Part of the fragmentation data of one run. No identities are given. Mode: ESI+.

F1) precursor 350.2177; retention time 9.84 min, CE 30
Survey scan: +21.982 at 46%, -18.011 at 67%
294.6862 100
117.5918 97
294.0411 89
85.6173 86
159.3157 84
155.4257 83
82.7102 80

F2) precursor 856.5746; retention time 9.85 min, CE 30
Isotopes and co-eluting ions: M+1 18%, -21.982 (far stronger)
673.5072 100
146.9817 82
672.5032 46
797.5043 25
856.5758 14
651.5313 11
796.4917 10
184.0736 10
558.1525 8
127.8399 8

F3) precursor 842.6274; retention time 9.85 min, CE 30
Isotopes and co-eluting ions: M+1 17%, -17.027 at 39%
184.0733 100
146.9813 38
659.4980 33
185.0766 20
783.4976 12
186.0807 7
573.7917 6

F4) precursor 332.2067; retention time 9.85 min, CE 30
169.0855 100
275.3347 77
81.8795 77
57.9174 72

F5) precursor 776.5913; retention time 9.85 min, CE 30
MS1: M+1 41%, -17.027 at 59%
184.0731 100
718.5412 8
773.7208 8
667.8119 8
242.2575 8
382.0906 8
400.3654 8
692.8334 8
95.0860 8
160.1559 7
297.2277 7
232.0180 7
648.0951 7
95.1082 7
325.1665 7
189.1210 7
227.1321 7
171.8641 7
133.0612 7
452.4937 7
538.2537 7
169.8710 7
313.3199 7
293.9667 7
281.3207 6
405.0786 6
676.2191 6
406.0804 6
603.5144 6
131.0852 6
743.1052 6
129.9957 6
95.0781 6
139.9238 6
620.2979 6
360.2029 6

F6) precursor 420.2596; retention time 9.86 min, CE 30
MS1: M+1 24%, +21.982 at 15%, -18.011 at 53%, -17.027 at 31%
165.4873 100
73.6861 67
53.3467 64

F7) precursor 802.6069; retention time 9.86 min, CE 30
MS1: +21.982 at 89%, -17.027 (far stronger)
184.0730 100
619.4686 15
175.3974 10
97.8386 10
165.7282 10
107.8397 10
137.7599 10

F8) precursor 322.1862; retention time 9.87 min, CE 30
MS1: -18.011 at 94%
140.6657 100
202.7285 99
143.2840 93
103.5236 91
141.1810 90
125.6921 86
92.6021 81

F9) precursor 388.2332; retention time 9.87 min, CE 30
88.1122 100
78.0771 63
123.5039 63
101.6388 62
378.1020 61
228.3101 58
198.7455 55
53.1983 53
50.8396 52
59.5865 52

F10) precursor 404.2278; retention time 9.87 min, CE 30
390.2543 100
101.0270 93
339.8593 91
305.7710 87
304.0092 86
348.2786 85
109.9477 85
285.2996 84
99.0440 84
396.0504 84
85.0608 84
174.2132 81
335.2491 81
223.1889 80
81.9160 79
187.2057 79
202.9454 77
52.0086 77
62.0672 76
59.8879 75
367.0791 74
392.1918 72
129.1540 71
107.0953 71
178.9967 70
338.8787 70
190.8912 70
178.0146 69
207.8847 69
123.0571 68
201.9255 66
76.0305 66
79.8918 65
136.8717 64
167.8332 61
165.1644 60

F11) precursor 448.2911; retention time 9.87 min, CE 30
168.8532 100
94.6438 98
67.0152 96
70.3603 96
110.2780 93
281.9232 86
53.7508 83

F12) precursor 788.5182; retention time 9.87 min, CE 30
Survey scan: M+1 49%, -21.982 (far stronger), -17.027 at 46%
184.0735 100
358.8486 24
282.1514 22
452.9997 22

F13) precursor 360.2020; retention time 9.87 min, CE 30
338.7513 100
99.1946 94
57.2129 91
73.4507 86
51.9604 85
52.6149 78
78.6333 77
55.2217 77
89.0555 76
67.6867 71

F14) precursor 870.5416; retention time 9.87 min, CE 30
162.9562 100
811.4679 55
780.2766 54
92.1050 53
189.1387 46
556.7411 44

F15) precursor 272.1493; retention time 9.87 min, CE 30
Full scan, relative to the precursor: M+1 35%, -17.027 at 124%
167.1065 100
111.0438 66
250.2567 63
140.9131 61
178.1349 61

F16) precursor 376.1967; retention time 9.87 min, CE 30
87.5008 100
79.7282 96
119.9038 94
311.6323 86
300.0988 86
108.1776 81
309.4494 78

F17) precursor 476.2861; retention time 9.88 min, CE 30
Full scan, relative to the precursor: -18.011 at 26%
50.7554 100
222.2452 94
360.2751 89
109.0041 73
54.7212 73

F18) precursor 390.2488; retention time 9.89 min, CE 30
149.0233 100
270.7838 16
149.9377 15
263.7790 14
85.0700 14

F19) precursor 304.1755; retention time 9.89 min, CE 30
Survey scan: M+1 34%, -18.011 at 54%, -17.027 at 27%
92.1413 100
143.3525 99
75.8533 89
131.1684 88
63.5513 85
57.5017 84
61.8458 82

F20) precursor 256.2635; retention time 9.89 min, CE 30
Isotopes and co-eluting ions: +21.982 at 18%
256.2625 100
137.9771 19
143.0840 18
73.9188 17

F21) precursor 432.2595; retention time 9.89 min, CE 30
88.1117 100
113.7049 73
92.6295 66
219.5050 63
58.5817 63
179.4515 59
177.2588 57
71.0418 56

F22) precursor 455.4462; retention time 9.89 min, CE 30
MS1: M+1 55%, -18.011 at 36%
57.0962 100
65.1609 97
70.4988 92
65.1485 86
100.1631 86
132.8285 84

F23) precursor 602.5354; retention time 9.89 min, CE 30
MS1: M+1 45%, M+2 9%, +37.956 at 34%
97.1010 100
111.1162 73
309.1564 56
95.5242 54
166.2752 54

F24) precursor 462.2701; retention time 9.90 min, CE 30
93.3258 100
65.2682 95
87.7988 93
89.2009 87
441.6222 87
207.5866 86

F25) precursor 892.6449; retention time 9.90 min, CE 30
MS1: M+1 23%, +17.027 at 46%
184.0736 100
623.5034 81
339.2886 41
102.0094 35
407.0910 32
337.9153 28

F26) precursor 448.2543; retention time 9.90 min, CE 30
88.1121 100
59.5056 73
158.8940 65
52.4643 56
87.7295 55
117.3755 54
100.0362 51
68.6679 50
60.6950 50

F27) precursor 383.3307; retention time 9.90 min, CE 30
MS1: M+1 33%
383.3279 100
262.4930 33
82.4498 29
75.8017 27
96.1421 26
94.4760 26
277.1612 25
105.9156 23

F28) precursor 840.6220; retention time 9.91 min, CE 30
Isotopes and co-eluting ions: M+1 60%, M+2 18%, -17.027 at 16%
184.0731 100
782.5726 7

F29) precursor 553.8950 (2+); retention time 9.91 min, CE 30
453.8391 100
340.3212 81
123.1172 51
454.3483 35
553.8991 31
485.2867 30
284.1851 30
685.3817 25
365.9281 25
202.1095 24
382.7938 23
477.2564 22
255.0625 21

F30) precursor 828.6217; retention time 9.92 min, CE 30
645.4852 100
146.9816 52
184.0731 46
769.4783 31
646.4873 15
623.5007 10
339.2912 7
487.2223 4

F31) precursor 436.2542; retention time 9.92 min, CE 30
149.0242 100
104.3695 64
60.5175 61
71.4279 54
303.9443 54
297.6804 52

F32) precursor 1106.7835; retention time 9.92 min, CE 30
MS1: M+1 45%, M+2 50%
1106.7808 100
340.3230 73
284.1859 61
285.1831 29
485.2823 24
414.1804 20
156.9041 19
623.4972 18
123.1175 18

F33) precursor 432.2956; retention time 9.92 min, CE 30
88.1118 100
152.3678 72
238.6188 56
61.7496 56

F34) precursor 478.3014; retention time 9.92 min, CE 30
88.1119 100
170.9478 64
340.7730 58
334.6881 52
351.9465 51

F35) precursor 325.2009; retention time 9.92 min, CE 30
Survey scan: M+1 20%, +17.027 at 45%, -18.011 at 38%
193.4706 100
216.0041 94
82.9825 80
57.0018 79
69.3082 76

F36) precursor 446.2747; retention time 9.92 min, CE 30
88.1119 100
101.6158 65
71.3390 63
169.0167 61
168.4695 60

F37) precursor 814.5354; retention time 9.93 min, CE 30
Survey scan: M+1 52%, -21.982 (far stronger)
184.0728 100
814.5287 93
192.0398 25
129.1508 14
370.7613 14
88.9353 12

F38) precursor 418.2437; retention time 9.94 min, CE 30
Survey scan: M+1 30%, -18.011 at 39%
53.4954 100
100.8329 100
80.2005 96
205.6303 95
130.1411 89
88.1119 88
94.8899 82

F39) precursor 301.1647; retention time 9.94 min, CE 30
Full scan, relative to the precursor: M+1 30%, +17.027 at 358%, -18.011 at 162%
147.8253 100
215.2706 97
70.3457 89
50.2703 87
59.6485 77

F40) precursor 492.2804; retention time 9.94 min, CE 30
128.7944 100
412.0505 94
53.6897 81
71.9342 71

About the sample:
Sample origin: Caenorhabditis elegans
MS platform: Thermo Orbitrap ID-X Tribrid
Sample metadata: material: whole worms (day 1 adults); medium: NGM plates with OP50, 51 mM NaCl; genotype: wild type; time: day 1 adult; method: positive mode lipidomics, C18; sample source: C.Elegans tissue
Data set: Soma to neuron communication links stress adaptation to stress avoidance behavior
